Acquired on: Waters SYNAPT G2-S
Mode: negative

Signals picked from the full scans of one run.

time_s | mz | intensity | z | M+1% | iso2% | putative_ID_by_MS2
348 | 385.180 | 4.9e3 | 1 | 21 | - |
348 | 451.149 | 2.5e3 | - | - | - |
348 | 415.152 | 1.7e3 | - | - | - |
353 | 245.137 | 4.5e3 | - | - | - |
353 | 145.061 | 1.7e3 | - | - | - |
353 | 303.141 | 1.6e3 | - | - | - |
356 | 283.115 | 2.0e4 | - | - | - |
356 | 638.304 | 9.2e3 | - | - | - |
356 | 199.096 | 8.2e3 | - | - | - |
356 | 363.160 | 6.9e3 | 1 | 23 | - |
356 | 345.150 | 5.1e3 | 1 | 15 | - |
356 | 243.122 | 2.8e3 | - | - | - |
356 | 403.154 | 2.6e3 | - | - | - |
356 | 283.163 | 2.5e3 | - | - | - |
356 | 287.146 | 1.4e3 | - | - | - |
361 | 541.255 | 3.4e5 | 1 | 25 | 7 |
361 | 495.214 | 3.2e5 | - | - | - |
361 | 609.240 | 3.0e4 | 1 | 29 | - | C33H35F2N2O7-
361 | 527.275 | 1.0e4 | - | - | - |
361 | 439.153 | 8.8e3 | - | - | - |
361 | 413.210 | 7.3e3 | - | - | - |
361 | 401.139 | 4.1e3 | 1 | 26 | - |
361 | 531.271 | 2.9e3 | - | - | - |
361 | 641.176 | 2.6e3 | - | - | - |
361 | 225.111 | 2.5e3 | - | - | - |
361 | 448.154 | 1.5e3 | - | - | - |
365 | 297.131 | 1.0e4 | - | - | - |
365 | 183.101 | 8.8e3 | - | - | - |
365 | 445.199 | 8.4e3 | - | - | - |
365 | 363.197 | 3.3e3 | 1 | 23 | - |
365 | 407.186 | 3.0e3 | - | - | - |
365 | 315.141 | 2.3e3 | - | - | - |
365 | 409.142 | 2.1e3 | - | - | - |
365 | 429.187 | 2.0e3 | - | - | - |
365 | 513.184 | 1.4e3 | - | - | - |
369 | 387.196 | 2.1e4 | 1 | 22 | - |
369 | 477.225 | 1.5e4 | 1 | 24 | - |
369 | 411.195 | 1.4e4 | 1 | 24 | - |
369 | 383.147 | 1.2e4 | 1 | 24 | - |
369 | 431.221 | 6.0e3 | 1 | 24 | - |
369 | 377.175 | 5.6e3 | 1 | 20 | - |
369 | 453.167 | 4.7e3 | - | - | - |
369 | 499.205 | 4.6e3 | - | - | - |
369 | 399.158 | 2.1e3 | - | - | - |
369 | 443.184 | 1.4e3 | - | - | - |
369 | 447.215 | 1.3e3 | - | - | - |
373 | 539.239 | 1.0e6 | 1 | 26 | - |
373 | 431.185 | 2.2e4 | 1 | 21 | - |
373 | 201.112 | 1.7e4 | - | - | - |
373 | 577.215 | 1.2e4 | - | - | - |
373 | 223.094 | 5.2e3 | - | - | - |
373 | 497.229 | 3.8e3 | - | - | - |
373 | 246.072 | 2.6e3 | 2 | 24 | - |
373 | 167.106 | 2.3e3 | - | - | - |
373 | 269.136 | 1.5e3 | - | - | - |
373 | 185.117 | 1.4e3 | - | - | - |
376 | 425.174 | 2.0e4 | 1 | 23 | - |
376 | 385.162 | 1.1e4 | 1 | 19 | 100 |
376 | 527.274 | 8.9e3 | 1 | 38 | - |
376 | 509.266 | 7.1e3 | - | - | - |
376 | 548.296 | 6.6e3 | - | - | - |
376 | 267.120 | 4.0e3 | - | - | - |
376 | 375.196 | 2.9e3 | 1 | 23 | - |
376 | 235.093 | 2.7e3 | - | - | - |
376 | 510.232 | 2.7e3 | - | - | - |
376 | 503.240 | 2.5e3 | - | - | - |
376 | 165.091 | 2.5e3 | - | - | - |
376 | 155.107 | 2.0e3 | - | - | - |
376 | 537.223 | 1.9e3 | - | - | - |
376 | 410.120 | 1.5e3 | - | - | - |
381 | 433.200 | 6.4e4 | - | - | - |
381 | 273.167 | 2.9e4 | 1 | 13 | - |
381 | 622.309 | 2.0e4 | - | - | - |
381 | 327.140 | 1.9e4 | 1 | 16 | - |
381 | 525.259 | 1.5e4 | 1 | 32 | - |
381 | 455.181 | 1.3e4 | 1 | 27 | - |
381 | 341.119 | 9.2e3 | 1 | 23 | - |
381 | 583.300 | 6.6e3 | - | - | - |
381 | 221.080 | 5.3e3 | - | - | - |
381 | 341.153 | 4.7e3 | - | - | - |
381 | 349.182 | 4.6e3 | - | - | - |
381 | 409.105 | 3.9e3 | - | - | - |
381 | 395.125 | 2.7e3 | - | - | - |
381 | 593.244 | 2.4e3 | - | - | - |
381 | 523.166 | 1.9e3 | - | - | - |
381 | 339.104 | 1.8e3 | - | - | - |
381 | 405.169 | 1.8e3 | - | - | - |
381 | 269.173 | 1.8e3 | - | - | - |
385 | 352.081 | 2.8e5 | 1 | 15 | - |
385 | 481.235 | 1.2e5 | 1 | 25 | - |
385 | 511.245 | 7.8e4 | - | - | - |
385 | 272.126 | 5.0e4 | - | - | - |
385 | 523.245 | 2.9e4 | 1 | 30 | - |
385 | 462.168 | 1.3e4 | 1 | 27 | 7 |
385 | 549.220 | 1.2e4 | 1 | 27 | 10 |
385 | 579.230 | 1.0e4 | - | - | - |
385 | 479.219 | 8.7e3 | 1 | 24 | - |
385 | 581.284 | 8.5e3 | 1 | 37 | - |
385 | 331.135 | 3.8e3 | - | - | - |
385 | 305.157 | 3.5e3 | - | - | - |
385 | 591.230 | 3.2e3 | - | - | - |
385 | 346.164 | 2.7e3 | - | - | - |
385 | 442.048 | 2.6e3 | - | - | - |
385 | 445.181 | 2.5e3 | - | - | - |
385 | 530.154 | 1.9e3 | - | - | - |
385 | 507.200 | 1.8e3 | - | - | - |
385 | 399.121 | 1.8e3 | - | - | - |
385 | 525.223 | 1.6e3 | - | - | - |
385 | 547.205 | 1.5e3 | - | - | - |
385 | 455.146 | 1.5e3 | - | - | - |
390 | 511.281 | 2.1e4 | - | - | - |
390 | 343.135 | 2.0e4 | 1 | 17 | - |
390 | 213.111 | 1.6e4 | - | - | - |
390 | 175.024 | 1.2e4 | - | - | - |
390 | 113.024 | 7.3e3 | - | - | - |
390 | 411.120 | 6.6e3 | 1 | 27 | - |
390 | 377.212 | 6.4e3 | 1 | 20 | - |
390 | 497.229 | 4.4e3 | - | - | - |
390 | 365.191 | 1.8e3 | - | - | - |
390 | 403.191 | 1.8e3 | - | - | - |
390 | 325.197 | 1.4e3 | - | - | - |
393 | 325.125 | 3.9e4 | - | - | - |
393 | 329.156 | 3.1e4 | 1 | 16 | - |
393 | 317.156 | 2.5e4 | 1 | 16 | - |
393 | 429.169 | 1.6e4 | - | - | - |
393 | 385.162 | 1.1e4 | - | - | - |
393 | 229.142 | 1.0e4 | - | - | - |
393 | 509.229 | 8.4e3 | - | - | - |
393 | 389.175 | 6.2e3 | 1 | 21 | - |
393 | 397.141 | 3.5e3 | - | - | - |
393 | 451.151 | 3.3e3 | - | - | - |
393 | 211.132 | 3.3e3 | - | - | - |
393 | 385.143 | 2.7e3 | - | - | - |
393 | 439.152 | 2.4e3 | - | - | - |
393 | 366.096 | 2.1e3 | - | - | - |
393 | 427.153 | 1.7e3 | - | - | - |
393 | 387.121 | 1.7e3 | - | - | - |
393 | 485.229 | 1.5e3 | - | - | - |
393 | 477.204 | 1.4e3 | - | - | - |
393 | 533.285 | 1.4e3 | - | - | - |
393 | 193.034 | 1.4e3 | - | - | - |
398 | 509.266 | 3.5e4 | 1 | 29 | - |
398 | 505.256 | 2.6e4 | 1 | 24 | - |
398 | 464.293 | 1.9e4 | - | - | - |
398 | 411.195 | 1.4e4 | 1 | 26 | 74 |
398 | 407.273 | 1.1e4 | - | - | - |
398 | 483.249 | 6.0e3 | - | - | - |
398 | 391.190 | 4.6e3 | - | - | - |
398 | 319.136 | 4.3e3 | - | - | - |
398 | 527.203 | 4.3e3 | - | - | - |
398 | 577.251 | 3.7e3 | - | - | - |
398 | 361.181 | 3.0e3 | - | - | - |
398 | 267.120 | 2.9e3 | - | - | - |
398 | 640.319 | 2.6e3 | - | - | - |
398 | 295.162 | 2.6e3 | - | - | - |
398 | 479.182 | 2.3e3 | - | - | - |
398 | 299.182 | 1.5e3 | - | - | - |
401 | 463.225 | 7.9e3 | 1 | 31 | - |
401 | 643.356 | 5.9e3 | 1 | 39 | - |
401 | 300.124 | 5.6e3 | - | - | - |
401 | 467.183 | 5.0e3 | - | - | - |
401 | 367.207 | 4.6e3 | - | - | - |
401 | 581.285 | 3.5e3 | - | - | - |
401 | 341.156 | 3.5e3 | - | - | - |
401 | 507.213 | 3.2e3 | - | - | - |
401 | 409.179 | 2.4e3 | - | - | - |
401 | 483.178 | 2.1e3 | - | - | - |
401 | 391.227 | 2.1e3 | - | - | - |
401 | 466.244 | 2.0e3 | - | - | - |
401 | 405.206 | 1.6e3 | - | - | - |
405 | 526.238 | 2.3e4 | 1 | 39 | 7 |
405 | 427.190 | 1.9e4 | 1 | 25 | - |
405 | 415.190 | 1.6e4 | 1 | 22 | - |
405 | 227.127 | 9.8e3 | - | - | - |
405 | 367.134 | 6.4e3 | 1 | 17 | - |
405 | 461.212 | 5.5e3 | - | - | - |
405 | 437.172 | 3.2e3 | - | - | - |
405 | 383.166 | 3.0e3 | - | - | - |
405 | 215.127 | 2.7e3 | - | - | - |
405 | 495.176 | 2.5e3 | - | - | - |
405 | 441.168 | 1.9e3 | - | - | - |
405 | 162.022 | 1.7e3 | - | - | - |
405 | 295.114 | 1.4e3 | - | - | - |
410 | 435.215 | 3.2e4 | - | - | - |
410 | 481.198 | 2.5e4 | - | - | - |
410 | 457.198 | 1.1e4 | - | - | - |
410 | 429.205 | 8.4e3 | 1 | 28 | - |
410 | 592.336 | 8.3e3 | 1 | 39 | - |
410 | 297.178 | 7.5e3 | - | - | - |
410 | 467.256 | 6.9e3 | - | - | - |
410 | 183.102 | 5.4e3 | - | - | - |
410 | 462.277 | 5.4e3 | 1 | 41 | - |
410 | 225.111 | 5.3e3 | - | - | - |
410 | 349.195 | 4.1e3 | - | - | - |
410 | 459.214 | 4.1e3 | 1 | 26 | - |
410 | 511.208 | 3.7e3 | - | - | - |
410 | 169.122 | 3.4e3 | - | - | - |
410 | 333.202 | 3.4e3 | - | - | - |
410 | 271.151 | 2.1e3 | - | - | - |
410 | 451.188 | 1.6e3 | - | - | - |
